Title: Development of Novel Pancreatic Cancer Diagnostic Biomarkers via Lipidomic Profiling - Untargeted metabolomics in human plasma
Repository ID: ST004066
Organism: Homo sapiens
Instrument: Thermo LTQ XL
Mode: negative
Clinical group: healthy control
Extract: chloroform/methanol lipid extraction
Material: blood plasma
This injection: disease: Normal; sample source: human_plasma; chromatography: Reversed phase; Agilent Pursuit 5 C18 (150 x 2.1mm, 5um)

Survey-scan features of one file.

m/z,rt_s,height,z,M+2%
228.9,70,5.5e5,-,-
170.9,72,6.8e5,-,-
113.0,73,3.8e6,-,-
179.1,73,2.1e6,-,-
225.1,73,2.0e6,-,-
181.0,73,8.0e5,-,-
238.9,73,6.9e5,-,-
249.0,73,6.3e5,-,-
209.1,73,4.0e5,-,-
306.9,73,3.0e5,-,-
269.0,76,4.0e5,-,-
157.0,76,4.8e5,-,-
89.0,77,5.3e5,-,-
147.0,77,3.8e5,-,-
167.0,79,3.7e5,-,-
94.9,80,5.5e5,-,-
150.9,80,4.3e5,-,-
210.8,80,2.7e5,-,-
266.8,80,1.7e5,-,-
270.8,80,1.6e5,-,-
152.9,80,4.1e5,-,-
129.1,82,9.3e5,-,-
367.2,82,7.6e5,-,-
171.1,84,3.7e5,-,-
214.1,84,1.8e5,-,-
197.8,86,4.9e5,-,-
199.8,86,2.5e5,-,-
162.8,87,6.4e5,-,-
160.8,87,6.4e5,-,-
369.2,87,5.9e5,-,-
195.8,87,3.7e5,-,-
164.8,87,2.1e5,-,-
138.0,89,1.7e5,-,-
278.2,96,3.4e5,-,-
242.2,96,8.7e5,-,-
91.0,103,1.1e6,-,-
420.2,105,4.6e6,1,-
410.2,105,3.4e6,1,-
412.2,105,1.1e6,1,-
374.2,105,6.2e5,-,-
239.1,108,3.9e5,-,-
199.8,111,2.0e5,-,-
154.9,112,1.3e5,-,-
152.9,114,1.8e5,-,-
150.9,117,1.9e5,-,-
105.0,117,1.2e5,-,-
293.2,124,4.4e6,1,-
329.2,124,1.6e6,1,29
351.1,124,4.9e5,-,-
191.1,124,4.7e5,-,-
361.2,124,2.2e5,-,-
236.1,124,1.9e5,-,-
353.1,124,1.6e5,-,-
239.1,125,5.5e5,-,-
255.8,130,2.2e5,-,-
257.8,130,2.0e5,-,-
152.9,130,1.4e5,-,-
221.8,130,8.4e4,-,-
219.8,130,1.4e5,-,-
91.0,138,8.9e5,-,-
119.9,138,7.0e4,-,-
164.9,139,2.0e5,-,-
213.0,139,1.3e5,-,-
187.1,139,1.1e5,-,-
154.9,139,9.3e4,-,-
369.2,139,6.0e4,-,-
166.9,145,5.7e4,-,-
267.1,150,1.6e5,-,-
91.0,153,1.3e6,-,-
175.0,153,3.6e5,-,-
105.0,153,2.0e5,-,-
170.9,153,1.7e5,-,-
141.0,153,1.5e5,-,-
242.9,153,1.4e5,-,-
232.9,153,9.8e4,-,-
89.0,153,9.4e4,-,-
344.0,153,9.0e4,-,-
129.1,153,8.2e4,-,-
243.2,153,8.1e4,-,-
113.0,160,1.4e6,-,-
91.0,160,7.3e5,-,-
265.1,160,3.8e5,-,-
181.0,160,2.4e5,-,-
297.2,160,2.0e5,-,-
159.0,160,1.0e5,-,-
201.1,160,9.6e4,-,-
233.1,163,2.9e5,-,-
233.2,165,2.8e5,-,-
249.0,165,1.2e5,-,-
215.2,169,9.6e4,-,-
309.2,175,6.0e4,-,-
239.1,176,3.2e5,-,-
311.2,178,5.2e5,1,-
475.3,180,9.4e4,-,-
243.2,181,9.6e4,-,-
459.3,187,3.5e5,-,-
391.3,188,6.2e6,1,3
427.3,188,1.6e6,1,-
429.3,188,4.8e5,1,-
449.3,188,2.2e5,-,-
454.3,188,1.7e5,-,-
91.0,189,4.8e5,-,-
243.2,191,1.2e5,-,-
241.2,193,1.2e5,-,-
325.2,195,6.5e5,1,-
293.2,195,2.3e5,-,-
250.1,196,1.1e6,1,-
215.2,196,7.4e4,-,-
249.0,200,8.9e4,-,-
243.2,200,1.6e5,-,-
229.2,200,1.4e5,-,-
323.2,202,4.2e5,-,-
313.1,202,3.0e5,-,-
277.2,202,1.2e5,-,-
315.1,202,1.1e5,-,-
297.2,204,9.6e4,-,-
339.2,207,6.8e5,1,-
243.2,210,1.6e5,-,-
512.3,213,4.6e5,1,-
257.2,213,2.0e5,-,-
502.3,213,7.4e4,-,-
586.3,215,3.2e5,1,-
145.1,215,6.1e4,-,-
283.2,215,6.0e4,-,-
498.3,215,1.3e5,-,-
249.0,218,5.8e4,-,-
269.2,220,8.0e4,-,-
378.2,222,1.1e5,-,-
538.3,222,4.9e5,1,-
473.3,222,4.5e5,1,-
528.3,222,7.4e4,-,-
249.1,226,3.6e5,-,-
285.2,226,2.4e5,-,-
187.1,226,1.0e5,-,-
476.3,226,8.7e4,-,-
271.2,227,2.0e5,-,-
612.3,228,1.9e5,-,-
524.3,230,3.1e5,1,26
588.3,230,3.1e5,1,-
500.3,231,2.7e5,-,-
295.2,231,8.8e4,-,-
564.3,232,1.4e6,1,5
554.3,232,8.6e4,-,-
476.3,234,3.9e5,1,-
379.2,237,2.0e5,-,-
530.3,237,1.3e5,-,-
542.3,237,6.9e4,-,-
452.3,238,9.1e4,-,-
325.3,238,6.2e4,-,-
173.1,239,1.6e5,-,-
201.1,239,8.3e4,-,-
299.3,240,2.4e5,-,-
215.2,240,6.6e4,-,-
159.1,240,6.1e4,-,-
145.1,240,6.5e4,-,-
590.3,241,9.5e4,-,-
566.3,241,8.1e4,-,-
540.3,245,3.2e6,1,5
452.3,246,3.2e5,1,-
480.3,246,4.9e4,-,-
339.2,248,8.2e4,-,-
566.3,250,1.0e6,1,-
313.3,250,2.2e5,-,-
297.2,250,2.0e5,-,-
478.3,250,1.8e5,-,-
301.2,251,5.0e5,1,-
187.1,251,1.0e5,-,-
243.2,251,9.1e4,-,-
556.3,251,7.7e4,-,-
311.3,251,7.7e4,-,-
271.2,253,1.0e6,1,-
325.3,255,8.2e4,-,-
339.3,255,8.1e4,-,-
436.3,257,1.3e5,-,-
524.3,257,1.2e5,-,-
173.1,258,1.7e5,-,-
257.2,258,1.0e5,-,-
187.1,258,1.0e5,-,-
229.2,258,9.3e4,-,-
201.1,258,9.3e4,-,-
215.2,258,7.3e4,-,-
554.3,260,9.7e4,-,-
113.0,262,4.8e5,-,-
103.0,262,7.1e4,-,-
353.3,262,7.0e4,-,-
181.0,262,1.0e5,-,-
465.3,263,1.2e5,-,-
363.2,264,7.2e5,1,-
365.2,264,2.2e5,-,-
395.2,264,1.3e5,-,-
283.2,264,9.0e4,-,-
327.2,264,1.8e6,1,-
659.5,264,1.6e5,-,-
303.2,267,5.6e5,1,-
479.4,267,1.2e5,-,-
201.1,267,6.8e4,-,-
349.3,269,6.1e5,-,-
351.3,269,1.8e5,-,-
341.3,270,3.5e5,-,-
391.3,270,3.3e5,-,-
